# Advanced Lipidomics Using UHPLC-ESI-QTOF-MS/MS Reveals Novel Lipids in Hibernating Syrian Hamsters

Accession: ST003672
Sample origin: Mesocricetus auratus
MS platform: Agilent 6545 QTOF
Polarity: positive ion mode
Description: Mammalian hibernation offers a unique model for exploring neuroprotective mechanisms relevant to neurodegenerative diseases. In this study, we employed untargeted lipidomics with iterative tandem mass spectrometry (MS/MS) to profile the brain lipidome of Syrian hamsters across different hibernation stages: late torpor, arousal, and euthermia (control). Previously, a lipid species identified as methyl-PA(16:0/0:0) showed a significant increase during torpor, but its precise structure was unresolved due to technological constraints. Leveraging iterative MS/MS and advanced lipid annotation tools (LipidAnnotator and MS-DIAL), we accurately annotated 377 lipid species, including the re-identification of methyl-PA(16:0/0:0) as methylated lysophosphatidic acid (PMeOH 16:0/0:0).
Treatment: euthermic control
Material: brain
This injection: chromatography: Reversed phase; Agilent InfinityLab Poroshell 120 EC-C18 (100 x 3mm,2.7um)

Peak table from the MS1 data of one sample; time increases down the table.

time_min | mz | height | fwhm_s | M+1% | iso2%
15.08 | 213.045 | 1.3e3 | 341 | - | -
15.08 | 240.153 | 7.4e2 | 117 | - | -
15.08 | 320.294 | 6.6e2 | 21 | - | -
15.08 | 416.373 | 6.3e2 | 43 | - | -
15.08 | 850.988 | 5.8e2 | 19 | - | -
15.08 | 183.185 | 5.3e2 | 28 | - | -
15.10 | 428.376 | 1.1e3 | 321 | - | -
15.10 | 270.967 | 7.2e2 | 84 | - | -
15.10 | 667.642 | 5.4e2 | 14 | - | -
15.12 | 379.281 | 5.9e2 | 48 | - | -
15.12 | 122.097 | 5.4e2 | 21 | - | -
15.13 | 562.992 | 1.9e3 | 335 | - | -
15.13 | 439.148 | 6.5e2 | 13 | - | -
15.13 | 343.131 | 5.8e2 | 6 | - | -
15.13 | 673.529 | 5.6e2 | 19 | - | -
15.15 | 1023.892 | 1.1e3 | 29 | 73 | -
15.15 | 270.000 | 8.4e2 | 153 | - | -
15.15 | 142.158 | 6.3e2 | 32 | - | -
15.15 | 715.011 | 5.3e2 | 24 | - | -
15.17 | 186.995 | 3.0e3 | 362 | - | -
15.17 | 904.833 | 1.5e3 | 10 | - | -
15.17 | 813.010 | 7.4e2 | 282 | - | -
15.17 | 624.618 | 5.5e2 | 107 | - | -
15.18 | 313.024 | 1.0e3 | 337 | - | -
15.18 | 883.771 | 8.1e2 | 10 | 68 | -
15.18 | 925.764 | 7.1e2 | 12 | 89 | -
15.18 | 392.355 | 6.7e2 | 54 | - | -
15.18 | 613.476 | 6.7e2 | 100 | - | -
15.20 | 945.859 | 3.9e3 | 12 | 71 | 32
15.20 | 345.232 | 7.6e2 | 213 | - | -
15.20 | 909.788 | 7.2e2 | 10 | - | -
15.20 | 358.368 | 6.0e2 | 27 | - | -
15.20 | 971.876 | 5.5e2 | 20 | - | -
15.22 | 919.843 | 4.6e3 | 10 | 67 | -
15.22 | 878.816 | 1.8e3 | 9 | - | -
15.22 | 899.747 | 8.9e2 | 10 | - | -
15.22 | 132.139 | 8.5e2 | 215 | - | -
15.22 | 349.020 | 6.9e2 | 47 | - | -
15.23 | 857.756 | 3.1e3 | 8 | 57 | -
15.23 | 873.730 | 2.6e3 | 9 | 61 | 24
15.23 | 323.043 | 8.1e2 | 329 | - | -
15.23 | 586.462 | 6.9e2 | 73 | - | -
15.23 | 703.537 | 5.9e2 | 51 | - | -
15.23 | 565.966 | 5.5e2 | 34 | - | -
15.25 | 591.023 | 1.1e3 | 308 | - | -
15.25 | 298.346 | 8.5e2 | 228 | - | -
15.25 | 972.880 | 5.5e2 | 14 | - | -
15.25 | 538.948 | 5.4e2 | 43 | - | -
15.25 | 906.846 | 5.3e2 | 9 | - | -
15.27 | 388.317 | 1.5e3 | 360 | - | -
15.27 | 227.215 | 6.8e2 | 55 | - | -
15.27 | 138.091 | 6.1e2 | 14 | - | -
15.28 | 256.977 | 1.1e3 | 196 | - | -
15.28 | 859.762 | 5.6e2 | 6 | - | -
15.30 | 689.020 | 8.3e2 | 323 | 59 | -
15.30 | 184.134 | 6.5e2 | 34 | - | -
15.30 | 172.096 | 6.4e2 | 102 | - | -
15.32 | 216.959 | 1.2e3 | 90 | - | -
15.32 | 702.974 | 6.5e2 | 117 | - | -
15.32 | 457.411 | 6.4e2 | 123 | - | -
15.32 | 533.977 | 5.6e2 | 14 | - | -
15.33 | 305.303 | 3.1e3 | 426 | - | -
15.33 | 401.348 | 1.3e3 | 198 | - | -
15.33 | 327.002 | 1.1e3 | 339 | - | -
15.33 | 272.258 | 1.1e3 | 199 | - | -
15.33 | 399.357 | 9.7e2 | 345 | - | -
15.33 | 528.437 | 6.9e2 | 27 | - | -
15.33 | 509.418 | 5.8e2 | 10 | - | -
15.35 | 617.008 | 6.0e2 | 15 | - | -
15.37 | 154.142 | 8.1e2 | 152 | - | -
15.37 | 297.986 | 6.7e2 | 82 | - | -
15.37 | 787.552 | 5.7e2 | 7 | - | -
15.38 | 430.293 | 7.5e2 | 118 | - | -
15.38 | 256.300 | 7.1e2 | 12 | - | -
15.38 | 962.952 | 6.8e2 | 8 | 86 | -
15.38 | 355.033 | 6.7e2 | 16 | - | -
15.38 | 251.185 | 6.3e2 | 44 | - | -
15.38 | 538.397 | 5.3e2 | 21 | - | -
15.40 | 103.956 | 7.0e2 | 5 | - | -
15.42 | 465.388 | 8.5e2 | 44 | - | -
15.42 | 1006.979 | 5.3e2 | 14 | - | -
15.43 | 578.986 | 1.3e3 | 333 | - | -
15.43 | 484.384 | 5.9e2 | 69 | - | -
15.43 | 347.315 | 5.6e2 | 11 | - | -
15.45 | 742.992 | 7.4e2 | 279 | - | -
15.45 | 962.923 | 7.1e2 | 6 | 66 | -
15.47 | 1037.906 | 7.0e2 | 34 | - | -
15.47 | 550.989 | 5.8e2 | 53 | - | -
15.47 | 494.565 | 5.5e2 | 15 | - | -
15.48 | 167.154 | 1.8e3 | 391 | - | -
15.48 | 354.996 | 7.2e2 | 156 | - | -
15.50 | 187.031 | 6.4e2 | 51 | - | -
15.50 | 227.214 | 5.8e2 | 10 | - | -
15.52 | 565.362 | 5.3e2 | 20 | - | -
15.53 | 463.317 | 1.2e3 | 355 | - | -
15.53 | 776.572 | 6.4e2 | 249 | - | -
15.53 | 542.427 | 5.6e2 | 29 | - | -
15.55 | 933.860 | 8.3e2 | 23 | 69 | -
15.55 | 549.971 | 6.3e2 | 20 | - | -
15.55 | 150.127 | 6.0e2 | 26 | - | -
15.55 | 138.092 | 5.8e2 | 17 | - | -
15.57 | 140.126 | 1.7e3 | 369 | - | -
15.57 | 506.959 | 6.0e2 | 31 | - | -
15.57 | 396.960 | 5.5e2 | 18 | - | -
15.58 | 907.843 | 2.9e3 | 19 | 70 | 28
15.58 | 784.981 | 1.0e3 | 333 | - | -
15.58 | 228.196 | 6.9e2 | 63 | - | -
15.58 | 867.818 | 6.6e2 | 20 | - | -
15.58 | 120.984 | 6.2e2 | 43 | - | -
15.58 | 361.223 | 5.8e2 | 37 | - | -
15.60 | 887.748 | 6.0e2 | 14 | - | -
15.60 | 871.771 | 5.7e2 | 15 | - | -
15.60 | 181.170 | 5.3e2 | 11 | - | -
15.62 | 159.037 | 1.5e3 | 295 | - | -
15.62 | 122.097 | 6.8e2 | 29 | - | -
15.62 | 300.289 | 6.3e2 | 39 | - | -
15.62 | 298.962 | 5.7e2 | 31 | - | -
15.63 | 329.019 | 7.1e2 | 219 | - | -
15.63 | 960.885 | 5.9e2 | 22 | - | -
15.63 | 466.371 | 5.9e2 | 43 | - | -
15.65 | 484.411 | 5.5e2 | 34 | - | -
15.67 | 177.014 | 6.5e2 | 32 | - | -
15.67 | 273.185 | 5.8e2 | 35 | - | -
15.68 | 617.007 | 6.3e2 | 107 | - | -
15.68 | 528.437 | 5.4e2 | 19 | - | -
15.70 | 110.084 | 1.2e3 | 45 | - | -
15.70 | 521.336 | 6.2e2 | 178 | - | -
15.72 | 469.318 | 6.8e2 | 87 | - | -
15.72 | 477.031 | 6.8e2 | 104 | - | -
15.72 | 852.790 | 5.7e2 | 12 | - | -
15.73 | 433.284 | 8.2e2 | 339 | - | -
15.73 | 1051.921 | 8.1e2 | 39 | - | -
15.73 | 726.998 | 6.1e2 | 55 | - | -
15.73 | 667.644 | 5.9e2 | 34 | - | -
15.75 | 476.307 | 2.3e3 | 442 | - | -
15.75 | 226.992 | 1.2e3 | 18 | - | -
15.75 | 399.022 | 1.0e3 | 311 | - | -
15.75 | 976.973 | 7.9e2 | 9 | 88 | -
15.75 | 528.410 | 6.6e2 | 20 | - | -
15.75 | 328.203 | 5.6e2 | 11 | - | -
15.77 | 465.388 | 7.2e2 | 13 | - | -
15.78 | 421.004 | 2.0e3 | 334 | - | -
15.78 | 413.266 | 7.1e2 | 208 | - | -
15.78 | 823.748 | 6.3e2 | 16 | - | -
15.80 | 787.018 | 7.1e2 | 39 | - | -
15.80 | 116.107 | 7.0e2 | 38 | - | -
15.80 | 168.150 | 5.9e2 | 35 | - | -
15.80 | 439.148 | 5.7e2 | 22 | - | -
15.80 | 407.342 | 5.5e2 | 17 | - | -
15.80 | 101.060 | 5.4e2 | 13 | - | -
15.82 | 190.126 | 1.0e3 | 343 | - | -
15.82 | 372.322 | 9.7e2 | 341 | - | -
15.83 | 759.652 | 6.1e2 | 116 | - | -
15.83 | 284.178 | 5.4e2 | 11 | - | -
15.85 | 312.363 | 1.1e3 | 355 | - | -
15.85 | 187.031 | 6.1e2 | 13 | - | -
15.87 | 267.053 | 6.8e2 | 29 | - | -
15.87 | 566.428 | 5.6e2 | 55 | - | -
15.88 | 241.040 | 2.8e3 | 346 | - | -
15.88 | 171.157 | 2.3e3 | 380 | - | -
15.88 | 525.015 | 7.1e2 | 49 | - | -
15.88 | 214.983 | 6.0e2 | 34 | - | -
15.90 | 465.388 | 8.4e2 | 42 | - | -
15.90 | 542.428 | 6.9e2 | 27 | - | -
15.92 | 172.133 | 6.3e2 | 44 | - | -
15.92 | 440.358 | 5.8e2 | 64 | - | -
15.93 | 974.893 | 6.0e2 | 12 | - | -
15.95 | 947.874 | 3.4e3 | 9 | 63 | -
15.95 | 652.411 | 7.6e2 | 295 | - | -
15.97 | 520.333 | 1.7e3 | 413 | - | -
15.97 | 906.849 | 1.2e3 | 12 | - | -
15.97 | 355.368 | 9.4e2 | 346 | - | -
15.97 | 138.091 | 8.3e2 | 49 | - | -
15.97 | 386.381 | 8.0e2 | 305 | - | -
15.97 | 911.800 | 6.7e2 | 5 | 59 | -
15.97 | 950.895 | 5.9e2 | 55 | - | -
15.97 | 343.131 | 5.8e2 | 54 | - | -
15.97 | 927.779 | 5.5e2 | 10 | - | -
15.97 | 270.315 | 5.5e2 | 12 | - | -
15.98 | 564.359 | 1.5e3 | 412 | - | -
15.98 | 128.126 | 1.3e3 | 13 | - | -
15.98 | 107.967 | 1.1e3 | 134 | - | -
15.98 | 227.217 | 6.6e2 | 26 | - | -
15.98 | 355.033 | 5.5e2 | 53 | - | -
15.98 | 908.858 | 5.4e2 | 13 | - | -
15.98 | 184.133 | 5.3e2 | 11 | - | -
16.00 | 901.761 | 3.0e3 | 9 | 64 | 34
16.00 | 443.012 | 8.4e2 | 157 | - | -
16.00 | 973.891 | 7.9e2 | 25 | - | -
16.00 | 623.013 | 7.7e2 | 209 | - | -
16.02 | 112.112 | 3.8e3 | 367 | - | -
16.02 | 885.787 | 3.0e3 | 9 | 64 | 21
16.02 | 506.958 | 5.7e2 | 14 | - | -
16.07 | 392.354 | 5.5e2 | 38 | - | -
16.08 | 493.420 | 8.0e2 | 280 | - | -
16.08 | 528.409 | 5.5e2 | 20 | - | -
16.10 | 432.280 | 2.7e3 | 436 | - | -
16.12 | 522.953 | 6.6e2 | 261 | - | -
16.13 | 496.983 | 7.8e2 | 192 | - | -
16.15 | 120.984 | 5.9e2 | 70 | - | -
